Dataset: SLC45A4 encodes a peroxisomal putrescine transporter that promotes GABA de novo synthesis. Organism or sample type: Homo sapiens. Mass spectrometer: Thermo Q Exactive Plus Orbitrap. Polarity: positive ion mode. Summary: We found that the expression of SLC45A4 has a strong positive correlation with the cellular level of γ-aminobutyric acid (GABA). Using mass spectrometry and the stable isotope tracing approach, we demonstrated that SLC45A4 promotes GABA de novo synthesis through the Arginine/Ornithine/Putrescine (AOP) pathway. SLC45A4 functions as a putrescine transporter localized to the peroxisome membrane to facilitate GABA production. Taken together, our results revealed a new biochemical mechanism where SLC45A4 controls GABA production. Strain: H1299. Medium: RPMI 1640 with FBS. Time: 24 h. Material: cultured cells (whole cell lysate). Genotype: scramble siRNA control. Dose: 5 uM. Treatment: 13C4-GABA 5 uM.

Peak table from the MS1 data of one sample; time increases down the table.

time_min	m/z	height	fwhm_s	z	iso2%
5.83	146.081	4.1e4	105	-	-
5.83	144.032	4.2e4	33	-	-
5.83	389.214	4.2e4	38	-	-
5.83	140.107	3.4e4	26	-	-
5.83	185.059	3.2e4	11	-	-
5.84	223.008	6.1e4	14	-	-
5.85	167.055	8.5e4	41	-	-
5.85	208.075	6.0e4	41	-	-
5.85	496.956	4.0e4	10	-	-
5.85	326.998	3.7e4	4	-	-
5.85	169.133	3.5e4	5	-	-
5.85	139.113	2.6e5	2	-	-
5.85	248.169	3.6e4	59	-	-
5.85	83.050	3.2e4	125	-	-
5.86	139.123	1.1e5	39	-	-
5.86	227.033	3.5e4	4	-	-
5.86	223.041	3.4e4	8	-	-
5.87	175.001	2.7e5	39	-	-
5.87	420.970	4.3e4	9	-	-
5.87	268.010	3.5e4	6	-	-
5.87	325.018	7.4e4	33	-	-
5.87	246.028	4.7e4	8	-	-
5.87	480.978	4.3e4	10	-	-
5.87	230.050	3.4e4	5	-	-
5.88	202.000	5.9e4	40	-	-
5.88	182.009	3.4e4	194	-	-
5.89	240.002	1.1e5	15	-	-
5.89	197.992	7.0e4	12	-	-
5.89	180.995	4.9e4	37	-	-
5.89	280.979	3.7e4	5	-	-
5.89	245.042	5.5e4	38	-	-
5.89	283.008	3.7e4	12	-	-
5.89	324.216	3.6e4	34	-	-
5.89	380.253	3.4e4	4	-	-
5.89	309.041	3.2e4	7	-	-
5.90	202.027	4.8e4	22	-	-
5.90	342.975	3.8e4	7	-	-
5.90	164.115	3.2e4	3	-	-
5.90	244.066	3.2e4	15	-	-
5.90	141.005	2.9e5	46	1	-
